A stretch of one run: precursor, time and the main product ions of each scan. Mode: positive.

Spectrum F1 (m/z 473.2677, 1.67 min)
• 456.4734 = 100
• 455.1483 = 92
• 415.4484 = 65
• 393.1049 = 60
• 413.0709 = 48
• 344.3936 = 38
• 428.4718 = 34
• 361.2232 = 33
• 331.1616 = 33
• 416.7343 = 28
• 426.9229 = 28
• 414.2241 = 25
• 211.1718 = 24
• 427.8256 = 23

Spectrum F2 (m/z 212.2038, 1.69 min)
• 178.1625 = 100
• 194.2261 = 72
• 150.1481 = 16
• 170.1238 = 13
• 69.0003 = 11
• 137.9949 = 10
• 184.2364 = 9
• 58.0423 = 9
• 153.1914 = 5

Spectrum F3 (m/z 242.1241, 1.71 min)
• 242.1223 = 100
• 207.1397 = 2
• 114.1320 = 2
• 215.2272 = 2
• 141.0730 = 1

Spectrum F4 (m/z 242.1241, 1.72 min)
• 224.1736 = 100
• 200.1260 = 38
• 207.0239 = 32
• 142.1178 = 23
• 168.1642 = 22
• 213.1182 = 12
• 182.2080 = 8
• 205.9268 = 5
• 156.9324 = 2

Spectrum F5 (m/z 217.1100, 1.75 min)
• 154.9912 = 100
• 199.2207 = 63
• 173.0632 = 55
• 158.0609 = 37
• 111.1303 = 22
• 129.0285 = 9
• 185.1561 = 9
• 175.1461 = 7
• 130.0316 = 7
• 89.0205 = 4

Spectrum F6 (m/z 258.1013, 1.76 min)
• 258.0977 = 100
• 241.1042 = 3

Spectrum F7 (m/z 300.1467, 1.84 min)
• 283.2840 = 100
• 282.2582 = 63
• 198.2187 = 16
• 226.0499 = 12
• 160.1824 = 11
• 231.2537 = 6
• 240.2695 = 6
• 218.0779 = 5
• 255.7585 = 5
• 137.1711 = 5
• 105.9822 = 4
• 225.2233 = 4
• 265.1700 = 2

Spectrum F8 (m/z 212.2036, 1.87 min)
• 86.1205 = 100
• 136.1536 = 65
• 178.2104 = 63
• 139.1785 = 32
• 142.1443 = 27
• 140.1253 = 24
• 159.2085 = 24
• 166.1799 = 6
• 58.0226 = 3

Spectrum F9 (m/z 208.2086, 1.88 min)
• 208.2074 = 100
• 103.0478 = 1
• 169.9366 = 1
• 169.9228 = 1
• 162.9963 = 1
• 118.8759 = 1

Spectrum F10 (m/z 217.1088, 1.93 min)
• 173.1152 = 100
• 199.0927 = 97
• 155.0512 = 42
• 111.0893 = 19
• 158.0851 = 8
• 143.1718 = 6
• 174.9477 = 5
• 161.0343 = 5
• 129.0609 = 3

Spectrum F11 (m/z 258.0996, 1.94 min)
• 258.0975 = 100
• 187.1438 = 2
• 100.9894 = 2
• 237.9223 = 2
• 151.0389 = 2
• 114.1463 = 2
• 179.2185 = 2
• 156.0812 = 2

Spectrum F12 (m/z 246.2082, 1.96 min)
• 228.3432 = 100
• 168.6761 = 67
• 229.3332 = 26
• 172.3314 = 23
• 188.4309 = 11
• 88.1031 = 10
• 69.2210 = 7
• 211.2799 = 5

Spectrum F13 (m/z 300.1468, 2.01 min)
• 283.3003 = 100
• 282.2323 = 60
• 268.3200 = 31
• 241.2137 = 15
• 226.1018 = 11
• 186.1382 = 9
• 264.2491 = 9
• 118.0976 = 6
• 195.0914 = 5
• 101.9255 = 2

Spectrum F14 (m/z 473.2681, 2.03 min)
• 455.2978 = 100
• 415.2237 = 56
• 456.3115 = 55
• 413.1967 = 50
• 418.4970 = 48
• 399.2265 = 41
• 209.1756 = 29
• 390.9006 = 28
• 357.3311 = 27
• 285.1734 = 25
• 382.9450 = 25
• 344.9354 = 23
• 267.1690 = 22
• 370.8551 = 21

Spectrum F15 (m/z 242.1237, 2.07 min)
• 225.2538 = 100
• 212.1496 = 16
• 210.0914 = 14
• 58.0697 = 13
• 164.1659 = 8
• 196.0602 = 6
• 80.8915 = 5

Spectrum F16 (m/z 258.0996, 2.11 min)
• 258.0974 = 100
• 117.9668 = 3
• 232.2152 = 2

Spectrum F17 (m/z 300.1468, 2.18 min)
• 283.2889 = 100
• 282.2310 = 84
• 99.1258 = 22
• 269.2534 = 22
• 227.1899 = 13
• 202.0849 = 12
• 199.2287 = 11
• 281.3519 = 11
• 242.2785 = 9
• 255.2402 = 8
• 95.0899 = 7
• 241.1024 = 4
• 214.9693 = 3
• 262.1934 = 3

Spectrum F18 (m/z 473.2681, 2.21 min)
• 357.3223 = 100
• 355.0571 = 95
• 412.7489 = 66
• 411.1958 = 57
• 251.0280 = 54
• 455.0768 = 53
• 183.0879 = 36
• 341.4232 = 32
• 121.9231 = 28
• 435.0439 = 27
• 415.1376 = 25
• 368.1733 = 24
• 429.1278 = 21
• 360.9504 = 21

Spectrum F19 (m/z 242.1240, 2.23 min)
• 224.2111 = 100
• 225.2064 = 96
• 207.1087 = 33
• 206.2477 = 11
• 212.1775 = 11
• 200.8455 = 10
• 142.1066 = 6
• 160.0593 = 6
• 115.0928 = 2

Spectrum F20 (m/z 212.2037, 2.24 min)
• 136.1257 = 100
• 194.1313 = 76
• 179.2273 = 42
• 153.1844 = 18
• 112.0911 = 18
• 168.1606 = 15
• 141.1799 = 9
• 180.0649 = 8
• 167.1188 = 8
• 123.1338 = 3

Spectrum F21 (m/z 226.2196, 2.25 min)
• 208.1421 = 100
• 209.1777 = 48
• 166.1487 = 37
• 193.1916 = 29
• 167.2080 = 21
• 150.1458 = 20
• 136.1156 = 17
• 182.1442 = 17
• 197.9797 = 13
• 184.1006 = 13
• 140.0971 = 9
• 154.0956 = 5
• 152.1839 = 3

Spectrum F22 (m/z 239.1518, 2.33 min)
• 133.0136 = 100
• 88.9995 = 46
• 221.1483 = 31
• 177.1037 = 24
• 195.1363 = 14
• 151.1272 = 8
• 193.2382 = 6
• 203.1814 = 3
• 179.0797 = 3
• 211.1489 = 3

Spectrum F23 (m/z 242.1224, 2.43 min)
• 224.1722 = 100
• 207.1911 = 68
• 142.1306 = 64
• 225.1632 = 61
• 168.1895 = 23
• 156.0057 = 18
• 216.2169 = 16
• 214.2302 = 12
• 151.0989 = 11
• 182.1591 = 11
• 84.1096 = 11
• 205.2262 = 7
• 212.0847 = 6
• 200.0506 = 6

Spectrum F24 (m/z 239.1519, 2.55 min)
• 133.1360 = 100
• 177.0652 = 35
• 89.0312 = 28
• 221.1743 = 19
• 195.1548 = 17
• 222.2045 = 5
• 151.1245 = 4
• 120.9872 = 2

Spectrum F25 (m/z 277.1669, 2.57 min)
• 259.1550 = 100
• 216.2613 = 62
• 219.1258 = 62
• 163.0882 = 42
• 145.1786 = 28
• 221.2058 = 26
• 210.9613 = 16
• 179.2219 = 16
• 218.0164 = 15
• 233.1201 = 13
• 217.0263 = 12
• 249.2757 = 9
• 132.0497 = 7
• 129.0741 = 7

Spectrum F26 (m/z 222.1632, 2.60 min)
• 195.1504 = 100
• 222.1637 = 54
• 220.2656 = 14
• 204.1400 = 14
• 196.0646 = 13

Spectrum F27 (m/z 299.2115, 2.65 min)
• 198.1272 = 100
• 268.2705 = 29
• 281.3001 = 21
• 217.1514 = 18
• 255.1000 = 16
• 282.2607 = 13
• 256.2892 = 12
• 267.2605 = 11
• 213.0502 = 8
• 225.1867 = 7
• 155.0451 = 4
• 239.0891 = 4
• 211.2397 = 4
• 210.2056 = 4

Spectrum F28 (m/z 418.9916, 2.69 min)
• 186.9965 = 100
• 104.9929 = 67
• 172.9809 = 19
• 254.9839 = 8
• 269.0004 = 7
• 90.9772 = 4

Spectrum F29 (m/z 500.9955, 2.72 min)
• 186.9967 = 100
• 269.0003 = 38
• 104.9929 = 35
• 254.9846 = 18
• 172.9805 = 16
• 90.9773 = 3

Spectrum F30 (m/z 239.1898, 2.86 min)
• 133.1380 = 100
• 222.2180 = 77
• 137.1701 = 33
• 203.1801 = 25
• 149.1805 = 25
• 156.9351 = 19
• 89.0909 = 17
• 117.1158 = 15
• 193.1826 = 14
• 212.0166 = 9
• 195.2284 = 8
• 126.1676 = 6
• 210.9536 = 3

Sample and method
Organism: Homo sapiens
Mass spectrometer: LTQ Orbitrap Velos
Strain: HEK293T
Time: 48 h
Material: cells
Treatment: viral protein ORF3a plasmid
Data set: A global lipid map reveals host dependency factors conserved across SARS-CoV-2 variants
